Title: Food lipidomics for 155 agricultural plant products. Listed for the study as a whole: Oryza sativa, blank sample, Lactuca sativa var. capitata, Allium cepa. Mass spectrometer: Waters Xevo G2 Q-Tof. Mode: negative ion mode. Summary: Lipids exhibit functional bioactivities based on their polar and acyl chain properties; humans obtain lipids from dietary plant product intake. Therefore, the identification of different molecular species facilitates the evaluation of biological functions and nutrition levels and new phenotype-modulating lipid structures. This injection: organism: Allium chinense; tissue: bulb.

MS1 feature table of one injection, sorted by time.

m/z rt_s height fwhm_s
160.843 3 9.1e2 4
195.811 5 1.2e3 3
109.041 7 8.7e2 4
197.807 8 8.2e2 3
221.845 10 1.0e3 6
195.815 10 7.8e2 2
197.809 11 1.0e3 4
221.842 12 1.1e3 8
178.842 13 2.0e3 7
180.840 13 8.3e2 2
342.111 14 8.1e2 1
280.846 14 1.3e3 2
328.819 14 1.3e3 3
136.974 15 1.9e3 5
146.966 15 1.8e3 2
356.835 15 1.7e3 3
354.837 15 1.3e3 3
330.819 15 1.2e3 2
382.856 15 8.2e2 4
356.839 15 1.7e3 2
278.851 15 9.0e2 3
112.985 15 8.8e2 4
109.038 15 8.1e2 1
341.109 15 7.0e3 4
110.958 15 1.1e3 4
129.975 15 8.6e2 3
179.056 15 1.9e3 4
203.085 15 1.4e3 2
112.988 15 9.7e2 3
101.024 16 9.1e2 3
113.024 16 1.2e3 3
173.012 16 9.0e2 4
330.826 17 9.5e2 2
387.115 17 7.9e2 3
367.107 17 2.4e3 4
100.933 17 1.1e3 4
143.000 17 7.0e2 3
205.053 17 7.7e2 3
278.849 18 7.8e2 3
327.089 19 8.8e2 6
377.084 19 7.7e2 2
178.843 19 1.6e3 4
162.838 21 9.5e2 2
221.846 21 7.2e2 2
160.843 21 7.6e2 4
195.813 22 1.0e3 3
176.845 22 8.3e2 6
180.837 22 7.3e2 2
219.846 23 1.5e3 3
197.809 23 1.4e3 3
109.041 24 7.1e2 12
206.971 24 1.1e3 3
146.940 25 1.2e3 3
190.927 25 8.3e2 3
336.866 25 8.1e2 1
102.949 26 8.9e2 2
178.978 26 8.1e2 3
180.924 26 7.7e2 3
187.862 26 7.8e2 3
178.842 27 1.5e3 7
195.810 28 7.1e2 2
161.009 29 9.3e2 3
221.843 30 1.1e3 6
219.846 31 1.7e3 6
197.809 32 9.9e2 6
176.843 32 1.1e3 8
180.840 33 9.3e2 15
221.846 33 7.5e2 1
176.845 35 1.3e3 4
219.847 40 2.0e3 6
100.932 41 8.5e2 2
197.810 44 1.1e3 10
219.846 44 1.7e3 12
195.811 44 1.1e3 9
176.844 44 1.3e3 25
257.818 51 7.7e2 3
221.844 53 1.5e3 8
109.040 53 7.7e2 2
239.070 54 9.3e2 1
219.844 55 1.5e3 2
197.810 57 7.0e2 3
255.822 59 8.1e2 15
178.842 61 2.0e3 34
257.820 61 7.2e2 2
180.840 63 1.1e3 7
221.839 63 1.0e3 2
176.843 63 1.5e3 6
195.812 66 9.3e2 7
219.846 66 1.6e3 26
100.933 66 8.8e2 3
178.840 69 2.1e3 2
176.843 72 1.5e3 11
195.810 73 7.2e2 6
257.820 75 7.2e2 10
195.814 76 7.5e2 3
100.933 76 1.0e3 4
221.843 77 1.1e3 9
180.840 77 8.9e2 8
109.039 77 9.6e2 2
176.846 78 1.1e3 3
221.846 78 9.3e2 4
1151.557 81 1.1e3 2
195.814 81 7.6e2 3
255.825 82 8.1e2 1
322.714 82 8.2e2 3
160.843 83 9.3e2 1
221.843 85 1.3e3 10
195.813 86 8.1e2 5
219.846 87 1.8e3 26
255.819 87 1.0e3 4
180.841 88 9.6e2 3
176.843 91 1.7e3 8
199.804 93 7.9e2 4
195.814 93 8.7e2 5
100.931 94 7.9e2 1
197.808 95 1.3e3 9
320.714 97 7.5e2 2
339.917 97 7.7e2 1
180.841 98 9.2e2 4
109.041 101 8.1e2 3
564.325 101 7.9e2 2
197.808 101 1.5e3 10
180.840 101 9.5e2 3
221.845 101 1.0e3 3
180.839 104 9.2e2 11
195.812 105 9.1e2 19
180.841 105 8.5e2 3
464.943 105 2.1e3 4
462.946 106 3.3e3 4
221.842 106 1.6e3 9
197.807 106 1.3e3 15
255.822 106 7.5e2 6
485.284 109 1.1e4 4
109.041 114 8.2e2 5
219.846 115 1.6e3 9
221.844 115 1.1e3 5
320.717 115 7.1e2 2
180.839 116 1.2e3 3
195.811 118 9.2e2 8
219.846 119 1.5e3 14
255.823 119 7.5e2 2
195.810 122 8.9e2 2
221.839 122 1.2e3 3
158.976 123 9.6e2 2
176.844 124 1.8e3 7
219.843 125 1.8e3 4
221.840 125 1.4e3 1
109.041 125 7.6e2 3
303.936 126 7.0e2 3
197.808 130 1.3e3 11
627.363 130 1.1e3 5
600.345 130 1.1e3 6
610.374 131 1.5e4 5
550.353 131 2.2e3 5
109.038 134 9.3e2 3
180.841 136 8.8e2 4
158.976 136 7.8e2 6
257.815 137 7.6e2 2
191.021 137 8.4e2 1
195.811 138 8.6e2 6
197.805 142 9.9e2 2
158.976 144 7.2e2 8
197.808 146 1.2e3 15
221.843 146 1.1e3 6
109.040 147 1.2e3 2
180.841 147 1.2e3 3
257.818 153 7.7e2 3
255.822 154 7.4e2 6
158.977 155 9.5e2 5
320.720 155 9.8e2 2
176.844 160 1.7e3 4
221.844 162 1.2e3 2
178.842 163 2.7e3 65
255.823 163 7.1e2 5
221.842 164 1.5e3 1
221.839 166 9.0e2 3
219.847 166 1.3e3 4
109.041 169 7.8e2 2
221.842 170 1.1e3 3
257.818 171 7.6e2 2
197.809 173 1.4e3 7
195.811 173 1.1e3 8
219.844 173 1.4e3 10
221.843 173 9.8e2 4
158.976 174 1.4e3 2
219.847 175 1.7e3 3
180.841 175 8.5e2 3
197.805 176 9.3e2 3
322.716 176 7.5e2 4
180.839 179 1.1e3 12
221.844 180 9.8e2 4
320.716 182 7.1e2 2
221.845 182 1.0e3 3
195.808 182 9.3e2 2
322.717 183 7.8e2 4
255.823 183 7.6e2 7
219.846 185 1.3e3 6
261.897 186 7.3e2 3
221.841 187 9.9e2 4
593.405 189 1.2e3 3
180.838 189 8.2e2 2
109.039 189 8.8e2 5
219.845 190 1.2e3 12
199.806 190 9.3e2 2
195.811 190 8.7e2 3
619.424 190 1.1e3 3
221.843 190 8.3e2 6
322.716 190 7.7e2 7
176.845 193 1.5e3 6
180.840 193 1.3e3 9
109.041 194 7.7e2 7
197.809 194 1.4e3 9
607.421 196 2.8e3 3
619.424 198 2.2e3 3
620.420 198 1.3e3 1
176.843 200 1.2e3 9
195.810 200 1.1e3 2
178.842 201 2.2e3 63
283.266 201 1.2e3 3
221.841 201 9.5e2 2
109.040 202 8.8e2 4
611.408 203 5.9e3 4
614.414 203 9.6e2 4
621.437 204 2.4e4 4
635.456 204 1.1e3 2
638.434 204 1.1e3 5
671.468 208 7.5e2 7
221.843 209 9.2e2 3
219.847 209 1.0e3 5
195.813 209 7.9e2 6
738.511 210 1.7e3 3
176.845 210 1.3e3 3
180.836 210 8.3e2 2
981.580 211 6.2e3 3
971.557 211 2.2e3 3
998.573 211 1.5e3 4
815.499 211 1.2e3 3
109.040 211 7.7e2 9
935.588 212 7.3e2 2
1033.538 212 8.5e2 2
1095.559 212 8.2e2 4
831.505 212 3.7e3 3
1082.648 213 8.3e2 3
841.517 213 2.5e3 3
199.808 213 7.3e2 6
176.844 214 1.7e3 22
857.520 214 5.9e3 3
819.505 214 1.9e3 4
197.806 215 1.2e3 2
109.043 215 1.2e3 2
219.847 215 8.4e2 7
671.471 215 7.3e2 9
355.322 216 7.2e2 2
180.842 217 1.1e3 9
197.809 218 9.6e2 6
743.485 218 2.6e3 3
744.499 219 1.5e3 3
845.523 219 1.1e3 2
322.716 219 7.8e2 6
100.933 219 2.1e3 32
180.837 220 1.1e3 3
769.506 220 2.0e3 2
669.457 220 9.6e2 2
158.975 220 1.7e3 42
731.487 220 1.1e3 4
817.514 221 2.6e3 4
1000.574 221 1.1e3 4
833.520 223 7.4e4 4
983.597 223 3.4e3 4
931.487 223 2.8e3 5
933.448 223 2.8e3 3
932.505 223 1.8e3 5
935.452 223 8.5e2 3
901.507 224 9.0e2 4
902.512 224 8.5e2 2
176.846 224 8.5e2 9
758.542 226 1.8e4 5
712.538 226 1.0e4 5
819.527 226 7.7e3 6
775.533 226 7.1e3 5
748.515 226 6.8e3 4
872.518 226 3.6e3 5
859.534 226 1.6e3 6
751.520 226 1.2e3 4
1460.056 228 2.9e3 4
809.495 228 9.0e2 5
745.504 229 4.2e4 3
1492.012 229 2.7e3 2
846.435 229 1.0e3 4
843.469 230 1.8e3 4
736.492 230 1.8e3 4
824.540 230 1.7e3 8
813.488 230 7.2e2 7
824.549 230 2.3e3 6
698.482 230 7.8e2 5
531.405 231 3.8e3 5
709.483 232 6.9e3 5
959.597 232 2.3e3 3
758.502 232 1.4e3 3
724.496 233 9.5e2 6
985.610 234 7.9e3 4
1002.602 234 1.4e3 4
976.592 234 1.3e3 5
939.604 234 1.2e3 4
1099.589 234 1.1e3 5
671.465 234 7.4e2 16
835.535 235 1.3e4 4
721.503 238 2.6e3 3
800.551 238 1.0e3 5
821.544 238 4.6e3 6
712.492 238 1.5e3 5
843.552 238 1.5e3 5
800.541 238 1.4e3 6
811.513 238 1.2e3 3
838.538 238 1.0e3 4
895.553 238 7.0e2 2
878.527 239 1.3e3 4
817.536 239 1.1e3 5
862.552 239 9.6e2 3
383.353 239 3.1e3 7
826.563 240 4.1e4 8
766.538 240 2.2e3 7
840.567 240 7.5e2 15
738.509 242 3.7e4 6
685.484 242 5.6e3 7
747.520 242 3.8e3 5
1520.073 242 2.0e3 6
700.493 242 1.7e3 8
788.540 242 9.5e2 6
961.613 244 6.8e3 4
951.589 244 1.1e3 4
915.611 245 1.3e3 4
978.601 245 7.9e2 7
711.500 246 2.3e3 4
816.531 246 1.6e3 10
726.501 246 8.1e2 3
699.495 247 1.0e3 6
987.630 248 2.6e3 3
820.561 249 7.1e2 4
792.536 250 1.2e3 12
695.473 251 8.9e2 7
1472.071 252 2.6e3 6
814.437 252 8.3e2 5
813.532 252 7.2e2 6
714.510 252 6.7e4 6
802.563 252 2.9e4 9
823.558 252 3.2e3 4
1431.029 252 2.7e3 5
559.437 253 2.4e3 5
805.573 254 1.2e3 10
1498.067 255 1.1e3 8
828.578 257 1.8e4 8
740.524 257 1.2e4 6
687.497 257 8.8e2 6
963.631 258 1.8e3 5
846.559 259 1.1e3 5
818.550 260 1.3e3 8
819.552 260 1.3e3 10
845.571 261 1.1e3 9
820.541 261 9.5e2 6
767.550 262 8.3e2 3
696.462 262 9.5e2 7
792.552 263 2.6e3 4
766.536 263 1.0e3 6
989.644 263 1.5e3 2
715.509 263 1.1e3 5
728.523 264 1.1e3 8
799.558 264 7.3e2 2
816.582 265 1.1e3 5
794.535 265 9.2e2 4
671.462 265 1.6e3 5
989.640 266 1.8e3 3
411.384 266 1.0e3 2
109.040 266 8.8e2 4
842.587 266 9.2e2 2
818.556 266 1.0e3 4
827.557 266 1.0e3 4
716.526 268 1.3e4 5
825.579 268 8.2e2 3
804.577 271 8.6e3 10
784.561 271 1.4e3 5
784.547 273 1.1e3 3
744.558 273 8.2e2 6
831.603 273 1.8e3 2
794.543 273 1.5e3 7
672.473 273 1.0e3 5
696.467 274 8.8e2 3
158.972 274 1.1e3 4
831.594 274 1.7e3 5
820.562 275 9.9e2 2
821.569 276 9.3e2 12
191.022 276 8.4e2 2
831.599 276 1.9e3 6
826.558 276 9.3e2 3
673.480 276 7.3e2 8
847.582 276 7.3e2 5
180.840 276 8.6e2 37
742.540 277 2.5e3 8
827.559 277 8.7e2 4
830.593 277 3.9e3 12
